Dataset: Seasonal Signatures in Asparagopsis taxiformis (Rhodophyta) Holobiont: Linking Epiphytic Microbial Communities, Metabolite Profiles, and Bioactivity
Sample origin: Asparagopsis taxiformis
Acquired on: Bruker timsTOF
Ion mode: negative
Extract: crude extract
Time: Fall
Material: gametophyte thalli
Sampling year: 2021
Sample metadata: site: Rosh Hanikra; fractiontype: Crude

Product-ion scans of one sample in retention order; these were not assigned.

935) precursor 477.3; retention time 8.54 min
main peaks (>15%): [477.3]
other peaks (<15%): [477.4]

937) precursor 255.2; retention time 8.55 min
main peaks (>15%): [255.2]
other peaks (<15%): [154.9]

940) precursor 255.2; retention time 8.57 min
main peaks (>15%): [255.2]

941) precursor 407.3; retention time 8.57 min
main peaks (>15%): [407.3,389.3]
other peaks (<15%): [391.2,390.3,274.7,126.9]

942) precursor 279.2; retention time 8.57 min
main peaks (>15%): [279.2]
other peaks (<15%): [279.2]

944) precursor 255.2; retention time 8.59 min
main peaks (>15%): [255.2]

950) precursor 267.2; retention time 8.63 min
main peaks (>15%): [267.2]

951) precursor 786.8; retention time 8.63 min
main peaks (>15%): [126.9]
other peaks (<15%): [288.8]

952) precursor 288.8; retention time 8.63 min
main peaks (>15%): [227.2]

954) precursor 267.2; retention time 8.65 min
main peaks (>15%): [267.2]

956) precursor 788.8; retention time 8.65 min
main peaks (>15%): [126.9]
other peaks (<15%): [290.8,288.8]

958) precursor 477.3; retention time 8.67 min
main peaks (>15%): [477.4,477.3]
other peaks (<15%): [475.4,475.3,474.4]

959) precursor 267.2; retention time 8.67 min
main peaks (>15%): [267.2]

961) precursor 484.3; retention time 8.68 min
main peaks (>15%): [313.3,312.3,265.2,126.9]

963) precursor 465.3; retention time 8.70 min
main peaks (>15%): [465.3,407.3,389.3]
other peaks (<15%): [463.3,405.3,271.2,126.9]

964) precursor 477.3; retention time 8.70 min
main peaks (>15%): [477.4,477.3]
other peaks (<15%): [475.4,113.1]

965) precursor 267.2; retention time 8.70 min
main peaks (>15%): [267.2,206.2]

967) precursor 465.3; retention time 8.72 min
main peaks (>15%): [465.3,407.3]
other peaks (<15%): [407.2,406.3,389.3,389.3,126.9]

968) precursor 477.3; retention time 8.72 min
main peaks (>15%): [477.4,477.3]
other peaks (<15%): [477.3,126.9]

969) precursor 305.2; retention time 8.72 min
main peaks (>15%): [305.2,290.2,289.2,220.1,219.1]

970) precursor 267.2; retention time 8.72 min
main peaks (>15%): [267.2]

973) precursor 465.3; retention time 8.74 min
main peaks (>15%): [465.3,407.3,389.3,126.9]
other peaks (<15%): [391.2]

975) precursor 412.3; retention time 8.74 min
main peaks (>15%): [365.2]

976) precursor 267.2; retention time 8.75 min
main peaks (>15%): [267.2]
other peaks (<15%): [173.4]

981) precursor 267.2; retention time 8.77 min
main peaks (>15%): [267.2]
other peaks (<15%): [116.9]

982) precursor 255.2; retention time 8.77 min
main peaks (>15%): [255.2]

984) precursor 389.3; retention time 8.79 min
main peaks (>15%): [247.1]

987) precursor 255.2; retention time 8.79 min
main peaks (>15%): [255.2]

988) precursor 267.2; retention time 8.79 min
main peaks (>15%): [267.2]

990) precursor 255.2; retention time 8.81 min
main peaks (>15%): [255.2]

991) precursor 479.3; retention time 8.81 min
main peaks (>15%): [479.3,126.9]
other peaks (<15%): [477.3,471.5,363.2]

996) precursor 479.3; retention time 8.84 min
main peaks (>15%): [479.3]
other peaks (<15%): [477.3,126.9]

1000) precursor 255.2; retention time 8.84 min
main peaks (>15%): [255.2]

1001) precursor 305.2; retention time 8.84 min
main peaks (>15%): [305.3,305.2,305.2,290.2,289.2,219.1]

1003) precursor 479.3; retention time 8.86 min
main peaks (>15%): [479.3]
other peaks (<15%): [477.3,425.1,126.9]

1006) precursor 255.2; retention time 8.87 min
main peaks (>15%): [255.2]

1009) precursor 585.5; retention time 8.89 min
main peaks (>15%): [255.2]
other peaks (<15%): [256.2]

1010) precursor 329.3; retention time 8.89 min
main peaks (>15%): [329.3,313.3]
other peaks (<15%): [312.3,311.3]

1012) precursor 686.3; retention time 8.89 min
main peaks (>15%): [126.9]

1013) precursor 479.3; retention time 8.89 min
main peaks (>15%): [479.3]
other peaks (<15%): [479.3,477.3,421.3,341.4]

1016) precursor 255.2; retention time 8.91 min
main peaks (>15%): [255.2]
other peaks (<15%): [237.2]

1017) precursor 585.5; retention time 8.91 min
main peaks (>15%): [255.2]
other peaks (<15%): [256.2]

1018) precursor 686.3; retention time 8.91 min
main peaks (>15%): [496.3,283.1,126.9]

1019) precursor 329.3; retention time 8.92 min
main peaks (>15%): [329.3]
other peaks (<15%): [329.5,313.3,312.3,311.3,295.2]

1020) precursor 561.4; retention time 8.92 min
main peaks (>15%): [255.2]
other peaks (<15%): [309.1,305.2,305.0,256.2,229.2]

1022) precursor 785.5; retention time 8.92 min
main peaks (>15%): [785.5,126.9]
other peaks (<15%): [785.7]

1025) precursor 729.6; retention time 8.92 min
main peaks (>15%): [256.2,255.2]
other peaks (<15%): [473.4,257.2,153.1,126.9]

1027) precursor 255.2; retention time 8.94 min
main peaks (>15%): [255.2]
other peaks (<15%): [237.2]

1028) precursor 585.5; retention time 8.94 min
main peaks (>15%): [255.2]
other peaks (<15%): [256.2]

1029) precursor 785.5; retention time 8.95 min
main peaks (>15%): [785.5,126.9]
other peaks (<15%): [783.5,574.3]

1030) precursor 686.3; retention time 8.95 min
main peaks (>15%): [313.3,126.9]
other peaks (<15%): [312.3]

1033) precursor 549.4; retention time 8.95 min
main peaks (>15%): [229.2]
other peaks (<15%): [549.4,547.4,370.5,319.2,230.2,215.2,187.6,126.9]

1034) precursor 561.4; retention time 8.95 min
main peaks (>15%): [255.2]
other peaks (<15%): [501.4,319.2,305.2,305.2,256.2,243.2,241.2,229.2,207.9,140.5,126.9]

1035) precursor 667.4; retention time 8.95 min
main peaks (>15%): [667.4,126.9]
other peaks (<15%): [409.3,351.2,312.3,257.2,256.2]

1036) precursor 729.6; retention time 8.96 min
main peaks (>15%): [255.2]
other peaks (<15%): [473.4,256.2,126.9]

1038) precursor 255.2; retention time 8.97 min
main peaks (>15%): [255.2]
other peaks (<15%): [237.2]

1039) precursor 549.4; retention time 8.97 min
main peaks (>15%): [229.2]
other peaks (<15%): [549.4,319.2,319.2,255.2,230.2,215.2,183.2,150.1,126.9]

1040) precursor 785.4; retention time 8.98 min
main peaks (>15%): [785.5,253.2,126.9]

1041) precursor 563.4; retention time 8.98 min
main peaks (>15%): [256.2,255.2,243.2,229.2]
other peaks (<15%): [563.4,333.2,333.2,320.2,319.2,306.2,305.2,265.1,126.9]

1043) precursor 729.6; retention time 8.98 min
main peaks (>15%): [255.2]
other peaks (<15%): [474.4,473.4,256.2,256.2,126.9]
